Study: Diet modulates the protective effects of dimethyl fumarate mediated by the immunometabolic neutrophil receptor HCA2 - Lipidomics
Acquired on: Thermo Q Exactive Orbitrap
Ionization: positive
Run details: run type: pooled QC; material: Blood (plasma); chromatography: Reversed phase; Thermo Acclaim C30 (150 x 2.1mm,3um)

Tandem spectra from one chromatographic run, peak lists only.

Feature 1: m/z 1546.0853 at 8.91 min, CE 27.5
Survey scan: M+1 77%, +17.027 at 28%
m/z|INTENSITY (%)
184.0739|100.0
621.4867|12.7
782.5688|4.0
745.4782|3.8
804.5560|3.4
125.0003|3.0
146.9820|2.3
313.2737|1.3
599.5077|1.1

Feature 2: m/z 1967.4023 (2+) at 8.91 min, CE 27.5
m/z|INTENSITY (%)
804.5545|100.0
621.4883|99.6
745.4810|70.3
805.5587|52.9
622.4915|43.8
782.5706|43.2
746.4827|29.4
783.5793|15.7
806.5579|10.1
599.5076|6.7
1564.1399|5.5
313.2759|5.3
796.5811|5.2
623.4953|5.0
830.5737|5.0
1586.1174|4.9
780.5581|4.8
1587.1146|4.2
647.5028|4.1
747.4899|4.0
1576.1158|3.9
721.4818|3.6

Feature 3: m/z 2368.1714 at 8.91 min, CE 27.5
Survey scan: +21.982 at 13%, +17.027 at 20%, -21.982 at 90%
m/z|INTENSITY (%)
621.4869|100.0
184.0739|47.1
804.5530|44.9
745.4810|44.7
622.4879|13.3
599.5056|8.9
198.0892|8.4
746.4850|7.1
805.5592|6.5
745.6064|3.6
782.5680|3.1
1503.4817|2.8
484.9990|2.4
313.2748|2.3
314.2179|2.1
219.5685|1.9
210.6435|1.7
193.7296|1.6
186.9528|1.5

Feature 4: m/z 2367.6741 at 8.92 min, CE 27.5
m/z|INTENSITY (%)
621.4878|100.0
184.0739|81.3
804.5535|52.0
745.4803|46.8
198.0889|14.2
622.4973|10.5
599.5113|7.5
526.3333|7.1
313.2756|6.4
1788.9707|5.1
746.4889|5.1
2129.5312|4.9
1814.0671|4.9
1809.8604|4.9
1685.7151|4.7
517.0489|4.4
496.3508|4.2
185.0773|3.8
205.7946|3.1
228.3692|2.7
168.9806|2.7

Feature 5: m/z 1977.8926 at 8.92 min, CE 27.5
m/z|INTENSITY (%)
621.4875|100.0
745.4814|36.5
804.5554|33.1
622.4910|26.8
146.9823|15.8
746.4834|14.9
805.5607|13.7
184.0739|10.7
599.5037|7.7
198.0891|6.8
623.4935|4.1
313.2758|3.9
600.5119|2.9
489.2433|2.8
441.2414|1.7
806.5759|1.6
784.0414|1.5
457.4122|1.4
275.0367|1.3
577.9415|1.3
258.0437|1.3
414.9576|1.2

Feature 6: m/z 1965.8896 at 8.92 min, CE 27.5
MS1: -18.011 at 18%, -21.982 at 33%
m/z|INTENSITY (%)
184.0740|100.0
621.4886|80.6
745.4802|38.3
804.5543|32.7
146.9824|17.3
622.4902|16.3
647.5104|10.3
198.0902|8.9
782.5797|8.0
805.5623|7.8
599.5049|6.2
571.4781|4.8
313.2775|4.1
597.4882|3.6
471.8167|3.3
161.2288|2.6
159.3017|2.5
172.9072|2.5
216.0558|2.1
154.0561|2.0

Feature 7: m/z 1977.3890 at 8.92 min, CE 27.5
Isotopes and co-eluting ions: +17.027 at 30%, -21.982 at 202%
m/z|INTENSITY (%)
621.4871|100.0
804.5541|44.5
745.4785|41.4
184.0740|18.9
146.9820|15.9
622.4927|15.8
599.5070|10.4
805.5573|9.7
198.0896|8.8
746.4876|7.5
313.2747|4.3
1865.0328|3.1
526.3305|2.9
1946.2725|2.8
489.2405|2.6
548.3109|2.0
551.2940|1.8
207.5669|1.6
184.4987|1.5
209.6089|1.4
147.4444|1.4
144.8546|1.1

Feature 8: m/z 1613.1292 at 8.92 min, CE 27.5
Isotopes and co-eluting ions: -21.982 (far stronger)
m/z|INTENSITY (%)
621.4883|100.0
647.5026|98.5
622.4918|58.4
146.9822|56.3
648.5063|48.4
771.5001|38.2
745.4819|34.6
184.0740|24.0
746.4814|23.9
830.5668|23.8
772.5055|22.0
805.5583|19.5
831.5742|19.4
804.5551|13.0
198.0898|9.3
621.5869|8.6
623.4997|8.3
625.5244|8.0
313.2749|6.7
316.9689|5.9
576.8488|5.7
246.9064|5.7

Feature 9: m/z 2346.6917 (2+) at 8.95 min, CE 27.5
m/z|INTENSITY (%)
782.5708|100.0
804.5560|35.3
783.5689|30.1
621.4860|25.5
1564.1375|18.9
745.4797|18.1
805.5604|17.4
1565.1431|11.7
622.4921|9.4
746.4885|8.9
647.5094|8.6
2177.5840|7.1
830.5840|6.7
780.5580|6.6
833.7221|5.9
423.2393|5.3
724.0140|5.1
507.7964|5.1

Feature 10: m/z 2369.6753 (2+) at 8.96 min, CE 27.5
m/z|INTENSITY (%)
804.5536|100.0
621.4869|97.4
745.4809|67.1
805.5552|46.9
622.4905|34.1
746.4829|29.4
647.5035|9.9
830.5715|9.6
780.5593|7.9
806.5645|7.8
623.4952|7.4
599.5054|7.2
782.5760|6.4
771.4970|6.1
1586.1165|5.7
1587.1169|5.1
796.5887|4.4
489.2375|4.2
747.4874|3.4
783.5786|3.1
600.5089|2.9
3810.7441|2.8

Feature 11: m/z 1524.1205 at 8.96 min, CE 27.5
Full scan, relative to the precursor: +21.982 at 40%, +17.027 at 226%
m/z|INTENSITY (%)
184.0739|100.0
185.0774|6.6
125.0000|3.9
782.5652|1.2

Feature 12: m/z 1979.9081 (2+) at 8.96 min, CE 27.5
m/z|INTENSITY (%)
621.4876|100.0
804.5536|89.6
745.4804|64.7
805.5558|43.8
622.4905|42.7
746.4841|28.0
647.5042|25.7
830.5702|23.1
782.5699|22.8
771.4955|12.0
623.4915|10.4
747.4825|9.7
806.5540|9.6
648.5084|8.7
599.5092|7.7
831.5732|7.7
772.4991|6.1
783.5813|5.8
597.4898|5.7
808.5908|4.9
780.5643|4.7
600.5078|4.4

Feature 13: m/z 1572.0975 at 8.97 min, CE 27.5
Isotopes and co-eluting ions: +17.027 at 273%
m/z|INTENSITY (%)
184.0739|100.0
647.5063|9.8
771.5009|3.9
782.5757|2.9
124.9999|2.6
830.5712|2.4
146.9821|2.4
977.8602|1.8
586.6072|1.7
508.0690|1.6
567.3570|1.6
501.1476|1.5
404.8555|1.5
413.0183|1.4
198.0880|1.1
200.1110|1.1

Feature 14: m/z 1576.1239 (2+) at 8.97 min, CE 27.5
m/z|INTENSITY (%)
621.4873|100.0
804.5522|92.7
745.4805|70.7
622.4912|53.7
805.5620|37.1
782.5768|33.0
526.3314|27.6
746.4911|24.3
623.4996|12.0
721.4838|10.3
2625.7568|10.1
478.3339|9.9
1185.3188|9.1
1564.1578|8.6
783.5845|8.4
780.5532|8.1
600.5085|7.8
806.5677|7.7
435.6339|7.6
687.4724|6.9
525.8136|5.8
217.0396|5.5

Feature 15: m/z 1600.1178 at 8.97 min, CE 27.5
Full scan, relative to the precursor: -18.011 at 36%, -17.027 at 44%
m/z|INTENSITY (%)
621.4867|100.0
184.0739|57.8
745.4807|40.4
622.4895|37.4
804.5531|33.2
146.9821|29.9
647.5016|29.3
805.5626|18.3
746.4752|15.6
771.4980|13.9
648.5081|12.8
599.5076|9.5
830.5718|8.7
489.2379|7.6
198.0892|7.1
313.2750|6.8
185.0769|6.0
507.9174|5.7
831.5712|5.1
772.5104|4.9
1598.4594|4.5
1533.6764|4.1

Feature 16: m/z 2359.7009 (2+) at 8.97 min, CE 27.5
m/z|INTENSITY (%)
621.4860|100.0
804.5547|96.8
782.5730|84.5
745.4791|71.5
805.5544|68.4
622.4911|48.2
746.4852|40.4
808.5894|37.9
830.5722|37.9
647.5050|24.5
783.5789|22.6
796.5945|18.5
4521.4478|16.3
599.4988|16.3
809.5923|15.9
3550.4150|15.0
648.5164|14.9
1565.1343|14.9
806.5648|14.7
3214.6343|14.5
2756.0374|14.3
771.4977|14.1

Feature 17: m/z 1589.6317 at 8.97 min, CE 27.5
m/z|INTENSITY (%)
184.0739|100.0
125.0002|3.2
782.5792|2.3
621.4907|2.0
622.4940|1.9
146.9822|1.7
198.0896|1.7
808.5815|1.2
185.0774|1.1
648.5109|1.0

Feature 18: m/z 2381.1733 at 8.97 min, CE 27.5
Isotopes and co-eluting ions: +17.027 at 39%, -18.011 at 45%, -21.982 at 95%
m/z|INTENSITY (%)
621.4871|100.0
184.0741|79.3
804.5512|45.1
745.4785|39.6
647.5033|34.7
622.4899|18.3
805.5558|11.7
771.4968|11.6
830.5721|11.2
746.4874|9.5
198.0898|8.9
648.5057|7.9
313.2726|7.0
599.5062|6.9
1347.0310|5.0
1100.4275|4.8
1079.5372|4.4
464.3126|4.4
526.3328|4.4
397.1817|4.2
768.3087|4.1
450.8197|3.7

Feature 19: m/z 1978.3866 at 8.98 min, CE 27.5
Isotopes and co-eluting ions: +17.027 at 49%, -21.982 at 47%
m/z|INTENSITY (%)
621.4870|100.0
745.4791|40.7
804.5535|35.7
622.4904|30.6
184.0738|25.9
146.9821|22.4
647.4979|15.0
746.4886|15.0
805.5583|12.5
198.0894|9.6
599.5090|8.3
597.4897|5.3
648.5076|5.3
721.4790|4.4
771.4949|4.2
623.4979|4.2
830.5737|4.1
1277.4048|3.0
593.5699|3.0
621.3961|2.9
313.2739|2.8
145.1756|2.1

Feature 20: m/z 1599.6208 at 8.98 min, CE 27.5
m/z|INTENSITY (%)
184.0739|100.0
621.4870|99.3
647.5016|36.2
745.4797|35.8
146.9824|32.9
804.5544|29.4
622.4917|17.6
599.5089|9.0
648.5148|8.1
313.2758|7.6
771.5035|7.1
830.5727|5.7
805.5550|5.1
185.0769|5.1
1499.7986|5.0
746.4880|5.0
491.3741|4.4
198.0891|3.2
124.9993|2.7
148.8421|2.7
124.1979|2.2
121.9960|1.8

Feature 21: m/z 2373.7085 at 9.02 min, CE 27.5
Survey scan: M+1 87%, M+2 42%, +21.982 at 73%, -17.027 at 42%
m/z|INTENSITY (%)
184.0739|100.0
647.5026|22.7
597.4882|15.6
648.5103|11.5
598.4961|10.4
830.5634|10.2
771.4982|10.1
621.4912|9.9
721.4838|9.4
780.5577|9.3
722.4871|6.9
781.5594|6.9
198.0892|6.7
831.5761|6.6
745.4842|6.5
772.5007|5.9
622.4919|5.1
185.0775|5.1
649.5107|4.6
804.5588|4.6
942.1296|4.1
599.4927|3.6

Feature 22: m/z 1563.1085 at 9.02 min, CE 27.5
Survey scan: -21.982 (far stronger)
m/z|INTENSITY (%)
184.0740|100.0
621.4891|56.3
597.4865|55.7
146.9822|55.2
622.4907|39.9
721.4811|23.5
598.4907|22.0
780.5530|21.5
804.5540|18.0
745.4788|17.7
575.5078|15.7
722.4832|14.8
781.5582|10.9
746.4852|10.6
198.0896|9.2
805.5594|8.3
576.5083|6.7
599.5029|5.7
647.5005|5.2
600.5069|4.0
1506.6348|3.8
727.6868|3.6

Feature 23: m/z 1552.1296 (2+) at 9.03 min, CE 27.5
m/z|INTENSITY (%)
780.5550|100.0
597.4885|92.0
721.4774|66.2
621.4894|42.4
781.5579|34.1
598.4929|33.6
622.4910|33.2
758.5773|31.9
575.5072|30.4
722.4888|30.2
782.5682|28.9
804.5551|27.5
805.5573|25.3
746.4820|23.7
745.4805|20.5
647.5025|18.7
502.3334|14.8
526.3347|14.2
507.6542|11.6
1466.6342|11.2
771.5039|10.6
599.5006|9.4

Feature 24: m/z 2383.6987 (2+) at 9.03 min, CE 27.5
m/z|INTENSITY (%)
830.5676|100.0
647.5063|96.1
780.5549|75.2
771.4954|72.0
597.4845|56.4
804.5509|54.9
648.5003|48.9
3163.3384|44.1
621.4960|43.2
2476.8765|40.5
667.1501|38.6
2960.6445|38.4
1550.0488|37.3
2377.6055|37.1
721.4896|36.0
831.5760|34.8
566.1156|32.6
498.0486|30.8
334.3601|25.2

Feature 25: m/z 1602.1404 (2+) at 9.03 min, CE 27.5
m/z|INTENSITY (%)
1729.1494|100.0
597.4906|92.1
816.1896|77.1
480.5614|75.7

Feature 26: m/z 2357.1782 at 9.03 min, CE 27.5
m/z|INTENSITY (%)
184.0742|100.0
721.4812|23.0
597.4910|19.8
1970.8738|17.3
647.5095|16.8
598.4860|16.7
609.3823|15.8
780.5499|15.8
628.5591|14.5
410.6927|12.9
372.9333|12.7
526.3186|12.4
177.1672|10.7
193.8499|10.1
162.8078|10.1

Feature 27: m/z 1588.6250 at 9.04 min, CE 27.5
m/z|INTENSITY (%)
184.0740|100.0
647.5035|97.2
597.4870|71.8
146.9823|54.3
721.4798|41.8
771.4989|32.3
780.5554|29.0
830.5693|27.6
575.5088|15.7
625.5146|10.0
198.0890|8.2
648.5056|8.1
621.4888|7.8
772.4996|7.2
597.5782|6.2
860.0804|6.1
302.7810|5.2
220.2526|4.5

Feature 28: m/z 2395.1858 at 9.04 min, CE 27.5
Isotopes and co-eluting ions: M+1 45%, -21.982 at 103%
m/z|INTENSITY (%)
1683.0264|100.0
1032.3169|85.3
498.7402|74.2
294.4205|59.7
227.5128|55.0

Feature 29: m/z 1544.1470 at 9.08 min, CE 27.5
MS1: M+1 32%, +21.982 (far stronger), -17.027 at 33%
m/z|INTENSITY (%)
184.0740|100.0
185.0775|12.5
502.3307|3.6
186.0783|3.5
198.0894|3.0
125.0001|2.9
478.3303|2.0
503.3347|1.4
759.5708|1.1
785.5876|1.1

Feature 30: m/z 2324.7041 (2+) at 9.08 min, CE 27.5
m/z|INTENSITY (%)
758.5724|100.0
780.5541|56.8
808.5845|40.9
781.5540|35.7
597.4892|29.2
721.4775|28.1
598.4922|27.7
759.5751|26.5
782.5685|23.2
722.4856|23.1
1566.1387|17.0
831.5717|16.2
809.5969|15.2
830.5677|12.9
783.5728|11.2
575.5117|10.8
1567.1716|10.0
723.4888|9.9
576.5139|8.6
758.6974|8.6
2750.8628|8.5
1210.5895|8.1

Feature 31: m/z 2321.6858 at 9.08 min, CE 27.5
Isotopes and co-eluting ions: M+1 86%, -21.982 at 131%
m/z|INTENSITY (%)
597.4876|100.0
780.5530|82.2
184.0738|75.1
721.4805|64.5
598.4913|31.2
575.5060|29.8
781.5555|24.1
647.5040|22.4
722.4882|19.1
198.0896|18.7
621.4865|12.1
576.5104|11.2
830.5751|11.0
804.5483|9.7
831.5619|7.1
771.4872|6.9
465.2392|6.4
622.4921|6.1
723.4783|5.6
648.5079|5.4
957.0721|4.8
521.4858|4.5

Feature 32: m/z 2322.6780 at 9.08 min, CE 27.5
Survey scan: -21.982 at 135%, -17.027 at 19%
m/z|INTENSITY (%)
597.4879|100.0
184.0739|85.4
780.5538|74.7
721.4803|64.5
598.4916|46.4
781.5560|37.5
647.5014|23.7
575.5034|23.7
722.4836|23.2
198.0896|17.9
771.5007|13.1
648.5071|11.3
576.5087|11.2
758.5680|10.4
599.4979|9.9
830.5669|9.1
621.4881|6.9
804.5584|6.5
782.5663|6.1
465.2341|5.4
831.5836|4.8
487.0211|3.0

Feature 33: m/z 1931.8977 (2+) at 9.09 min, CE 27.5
m/z|INTENSITY (%)
780.5547|100.0
597.4865|69.4
721.4799|57.5
781.5573|54.4
758.5721|33.1
598.4897|30.9
722.4817|23.8
647.5018|17.6
575.5026|15.5
830.5706|14.7
782.5580|13.8
759.5792|9.1
806.5729|8.5
747.4977|8.0
623.5011|7.9
576.5093|7.8
771.5056|7.1
831.5768|7.0
599.4921|6.1
808.5921|5.4
648.5068|5.3
1516.1683|5.2

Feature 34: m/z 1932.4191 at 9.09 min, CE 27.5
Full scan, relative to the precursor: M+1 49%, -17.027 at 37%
m/z|INTENSITY (%)
184.0739|100.0
597.4866|17.4
780.5523|12.7
146.9822|11.3
721.4821|10.5
598.4913|8.9
781.5590|7.9
198.0898|6.8
722.4846|5.6
758.5750|5.3
575.5080|4.8
647.5040|4.2
185.0770|4.2
648.5082|3.0
782.5703|2.4
830.5709|2.4
723.4939|1.9
771.4994|1.8
808.5960|1.7
576.5047|1.6
772.4987|1.3
759.5807|1.2

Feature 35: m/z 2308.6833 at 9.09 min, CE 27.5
m/z|INTENSITY (%)
184.0739|100.0
597.4869|53.2
780.5554|49.4
721.4795|47.3
781.5641|14.6
621.4899|14.5
198.0900|14.4
598.4950|14.2
575.5131|12.7
745.4825|8.7
722.4859|8.2
758.5715|7.4
804.5624|6.3
502.3383|6.0
688.2020|4.8
699.5489|4.7
668.2546|4.3
614.3212|4.2
185.0777|4.1
459.0379|3.7
443.1540|3.6

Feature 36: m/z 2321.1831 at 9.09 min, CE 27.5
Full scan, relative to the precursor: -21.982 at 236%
m/z|INTENSITY (%)
184.0741|100.0
597.4880|94.4
780.5549|91.0
721.4805|84.8
598.4951|26.3
575.5048|25.6
781.5609|22.4
198.0889|21.5
507.4845|17.5
647.5068|17.0
621.4836|15.1
804.5581|14.5
771.4995|13.6
830.5828|12.7
1180.6248|10.3
745.4894|10.0
1064.9927|9.5
415.6610|8.5
420.1298|8.4
502.3251|8.3
193.1999|8.1
327.9533|7.2

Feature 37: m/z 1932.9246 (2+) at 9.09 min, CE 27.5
m/z|INTENSITY (%)
780.5537|100.0
781.5573|74.0
597.4891|66.5
721.4796|63.6
758.5703|60.4
598.4913|42.7
722.4824|33.7
759.5742|32.8
782.5635|30.2
830.5718|21.5
808.5896|20.7
575.5063|16.9
723.4901|15.9
647.5035|14.7
831.5754|14.4
809.5887|13.0
1516.1233|10.5
771.5038|10.0
648.5023|9.9
1517.1344|9.6
599.4926|9.1
832.5757|9.0

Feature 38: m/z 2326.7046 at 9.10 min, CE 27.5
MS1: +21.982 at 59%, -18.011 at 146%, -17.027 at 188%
m/z|INTENSITY (%)
184.0739|100.0
185.0774|7.7
758.5670|5.8
198.0892|4.0
759.5788|3.2
810.5937|2.1
706.0956|1.6
295.0970|1.4
544.8679|1.3
234.2318|1.2
405.9021|1.2
517.8541|1.2
246.5186|1.0

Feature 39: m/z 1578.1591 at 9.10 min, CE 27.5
m/z|INTENSITY (%)
184.0738|100.0
198.0889|4.6
1337.2794|4.3
661.8146|3.9
1014.6541|3.8
165.0155|2.5
138.4927|2.4
163.9210|2.3

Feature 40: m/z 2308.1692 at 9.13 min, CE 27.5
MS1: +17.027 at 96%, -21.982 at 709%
m/z|INTENSITY (%)
184.0737|100.0
597.4852|71.0
780.5587|68.9
721.4825|49.1
502.3314|34.3
198.0897|28.9
478.3298|26.0
575.5045|23.0
621.4866|21.2
722.4833|18.3
781.5588|18.2
1733.0569|17.1
2053.6331|15.6
1170.3230|15.4
1156.8289|15.2
1076.7489|14.9
820.5178|12.4
965.9880|12.3
332.2149|12.1
576.5127|11.7
313.6392|10.8
354.6059|10.6

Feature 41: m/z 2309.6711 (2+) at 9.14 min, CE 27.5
m/z|INTENSITY (%)
780.5540|100.0
597.4873|58.8
721.4812|53.7
781.5563|32.1
598.4933|18.6
806.5699|14.2
722.4808|13.7
575.5049|11.2
747.4957|9.8
623.5061|8.3
1538.1581|7.5
621.4860|7.3
804.5594|5.9
576.5117|5.3
772.5903|5.2
782.5612|5.1
807.5747|3.7
745.4790|3.5
805.5539|3.3
597.5799|3.1
624.5082|2.8
781.6880|2.7

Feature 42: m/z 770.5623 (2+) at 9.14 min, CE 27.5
m/z|INTENSITY (%)
184.0740|100.0
125.0002|2.0
502.3290|1.1
592.9601|1.1
621.2683|1.1

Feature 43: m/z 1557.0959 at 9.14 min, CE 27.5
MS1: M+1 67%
m/z|INTENSITY (%)
184.0740|100.0
502.3313|100.0
198.0896|50.7
478.3324|40.6
503.3383|20.0
680.2448|19.3
575.5102|19.3
1177.8348|17.3
479.3335|13.1
504.3518|10.1
526.3328|9.6
443.2592|8.6
812.4969|8.2
685.7986|7.6
125.0000|7.4
735.4024|7.0
838.4944|6.9
518.2408|6.7
363.9902|5.8
339.0432|5.5
163.0160|4.3
121.0331|3.1

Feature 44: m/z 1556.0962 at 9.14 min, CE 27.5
m/z|INTENSITY (%)
502.3316|100.0
184.0739|92.1
198.0895|41.1
478.3299|39.1
812.4870|22.5
1177.3241|17.8
575.5084|16.7
503.3351|16.1
680.2469|13.3
504.3457|9.4
526.3327|8.5
443.2552|8.1
479.3342|8.1
494.2398|7.8
998.0536|7.6
1092.7418|7.6
811.5080|7.5
681.2490|6.9
778.0267|6.7
1423.1272|6.4
1130.4620|6.4
813.4958|6.1

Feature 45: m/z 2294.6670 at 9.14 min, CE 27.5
m/z|INTENSITY (%)
502.3304|100.0
478.3307|92.2
198.0896|79.9
184.0739|78.1
1156.8284|55.9
575.5050|48.5
1157.3325|46.3
778.0450|41.7
777.5477|37.1
796.5197|29.9
1156.3300|28.7
503.3371|27.1
479.3387|25.7
1052.7654|20.0
780.5623|19.5
737.4407|17.3
820.5143|15.2
797.5289|15.2
649.4279|14.7
478.2686|13.8
597.4926|12.8
2098.1941|12.7

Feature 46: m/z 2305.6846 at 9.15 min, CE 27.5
m/z|INTENSITY (%)
184.0736|100.0
597.4864|71.0
780.5546|49.1
198.0899|45.2
721.4857|32.8
502.3328|32.7
598.4990|32.2
575.5081|27.4
781.5539|26.3
1580.3472|22.7
737.4490|19.3
381.7694|17.3
478.3310|16.3
926.0799|16.3
431.8880|15.5
344.7430|15.3
306.2640|15.1
271.1337|14.6
322.0951|13.2
230.3294|11.2
192.8883|10.6
217.5358|10.3

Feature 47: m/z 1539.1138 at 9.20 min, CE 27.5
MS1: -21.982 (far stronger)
m/z|INTENSITY (%)
597.4876|100.0
146.9823|97.5
598.4908|52.4
721.4803|46.6
780.5541|44.5
722.4835|29.6
575.5051|28.2
781.5577|25.9
184.0739|19.3
576.5091|13.1
198.0896|10.3
465.2397|5.4
599.4927|2.6
782.5605|2.2
147.9856|1.8
109.1016|1.7
524.3139|1.7
441.2400|1.7
502.3293|1.6
123.1171|1.5
263.2382|1.4
723.4893|1.3

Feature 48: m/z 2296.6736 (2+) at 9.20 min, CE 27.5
m/z|INTENSITY (%)
780.5542|100.0
721.4803|56.1
597.4877|53.6
781.5571|25.1
722.4843|12.8
575.5054|11.2
598.4902|10.5
1538.1189|9.5
1539.1207|5.1
772.5873|4.6
576.5078|2.4
465.2398|2.4
782.5615|1.5
773.5823|1.1
1540.0972|1.1

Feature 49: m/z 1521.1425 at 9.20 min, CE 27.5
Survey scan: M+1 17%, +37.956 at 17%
m/z|INTENSITY (%)
184.0739|100.0
185.0774|24.8
186.0782|14.5
125.0004|3.0
187.0817|2.1
760.5806|2.1
198.0892|2.1
761.5742|1.5

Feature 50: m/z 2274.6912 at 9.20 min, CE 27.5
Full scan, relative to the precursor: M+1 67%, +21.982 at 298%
m/z|INTENSITY (%)
184.0739|100.0
758.5698|10.5
198.0898|2.5
185.0776|2.3
759.5775|1.5
1604.1577|1.1

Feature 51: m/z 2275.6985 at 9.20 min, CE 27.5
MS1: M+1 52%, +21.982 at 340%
m/z|INTENSITY (%)
184.0739|100.0
758.5712|8.0
759.5749|5.5
185.0773|4.1
198.0898|2.8

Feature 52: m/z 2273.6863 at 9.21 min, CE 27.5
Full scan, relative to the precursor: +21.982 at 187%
m/z|INTENSITY (%)
184.0740|100.0
758.5736|14.4
1427.7864|3.0
827.6924|2.6
1133.7405|2.5
967.4579|2.5
472.0211|2.0
321.0543|1.9
198.0902|1.8
230.1178|1.6

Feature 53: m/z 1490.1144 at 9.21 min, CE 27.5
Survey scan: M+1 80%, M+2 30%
m/z|INTENSITY (%)
184.0740|100.0
125.0004|3.6
198.0894|2.5
732.5491|2.4
758.5740|2.0
1005.5530|1.5
816.9018|1.4
738.3275|1.4
1100.4625|1.4
844.6935|1.4
104.1074|1.3
214.1286|1.3
796.1262|1.2
1175.4991|1.2
464.0312|1.2
421.3143|1.2
304.7744|1.1
594.6548|1.1
192.2085|1.1

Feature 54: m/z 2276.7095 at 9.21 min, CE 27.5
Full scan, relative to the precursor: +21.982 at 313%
m/z|INTENSITY (%)
184.0739|100.0
185.0775|8.4
758.5722|7.6
759.5786|4.6
198.0900|3.4
760.5813|2.4
1921.2638|1.8
1436.7255|1.4
657.7841|1.3
389.4873|1.3
304.5891|1.1
186.0783|1.1

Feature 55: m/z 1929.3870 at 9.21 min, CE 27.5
m/z|INTENSITY (%)
597.4878|100.0
502.3307|83.7
198.0897|63.3
780.5543|63.3
721.4808|55.8
184.0737|44.5
146.9823|43.7
478.3314|43.6
575.5029|39.2
503.3318|31.1
479.3346|23.9
1170.3503|20.4
621.4921|18.1
796.5200|16.3
504.3442|15.5
623.5002|15.5
598.4892|15.4
576.5057|14.9
745.4877|11.7
1170.8499|11.7
747.4914|11.2
738.4555|10.8

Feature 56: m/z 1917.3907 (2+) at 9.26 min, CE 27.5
m/z|INTENSITY (%)
780.5538|100.0
597.4875|73.9
721.4811|63.9
781.5557|18.1
575.5063|15.5
598.4924|10.6
722.4872|8.9
1538.1127|7.7
772.6013|5.0
1539.1134|4.5
2102.7961|3.8
2123.1448|3.7
1526.1860|3.1
1304.6810|3.1
412.3548|2.7
689.5930|2.6
286.8445|2.6

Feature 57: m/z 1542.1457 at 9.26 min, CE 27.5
m/z|INTENSITY (%)
184.0740|100.0
125.0003|2.9
758.5695|2.4
784.5869|2.0
198.0896|1.7

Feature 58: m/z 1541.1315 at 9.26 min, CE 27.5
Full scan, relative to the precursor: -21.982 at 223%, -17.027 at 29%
m/z|INTENSITY (%)
184.0740|100.0
185.0774|3.5
125.0002|3.2
146.9822|3.1
198.0896|2.8
597.4858|2.1
502.3312|1.8
598.4877|1.6
758.5692|1.5
722.4820|1.0

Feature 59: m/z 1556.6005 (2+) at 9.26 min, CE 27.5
m/z|INTENSITY (%)
502.3310|100.0
1177.3253|46.0
1556.6051|44.0
1177.8214|38.4
478.3311|30.4
812.4921|21.7
503.3334|17.8
1164.8179|17.4
575.5031|17.1
1164.3146|15.2
504.3483|13.2
680.2464|13.1
721.4830|7.8
601.5243|7.3
623.5057|7.2
838.5122|6.9
443.2579|6.6
936.4832|6.4
780.5551|6.3
813.4933|6.0
597.4924|5.9
772.5988|5.9

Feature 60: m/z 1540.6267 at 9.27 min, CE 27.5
m/z|INTENSITY (%)
184.0740|100.0
146.9823|7.2
597.4871|5.1
598.4908|4.0
125.0003|3.7
198.0896|3.1
782.5676|2.8
721.4794|2.3
502.3304|2.2
781.5563|2.1
722.4844|2.0
758.5734|2.0
780.5502|1.9
599.4966|1.8
575.5063|1.6
185.0770|1.1

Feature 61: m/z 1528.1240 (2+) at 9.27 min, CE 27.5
m/z|INTENSITY (%)
780.5542|100.0
758.5684|82.6
502.3311|71.4
597.4868|69.1
721.4835|50.4
781.5572|41.9
759.5800|38.5
1528.1235|37.5
770.5751|34.6
598.4906|29.1
575.5087|26.6
2633.9771|18.9
576.5109|15.2
478.3333|15.1
781.9601|14.1
722.4899|13.2
503.3311|12.0
299.2826|10.1
342.7794|9.6
222.1153|8.9
214.0307|8.7

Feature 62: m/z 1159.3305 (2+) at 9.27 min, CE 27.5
m/z|INTENSITY (%)
597.4876|100.0
780.5541|72.8
721.4807|71.1
598.4902|28.5
575.5049|24.4
781.5556|24.2
722.4870|19.2
576.5121|6.7
465.2406|4.7
198.0896|3.5
1421.2954|3.1
1180.4420|2.6
282.7200|1.7

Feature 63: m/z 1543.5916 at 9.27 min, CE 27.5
m/z|INTENSITY (%)
184.0739|100.0
185.0773|6.4
125.0002|3.5
198.0895|1.6
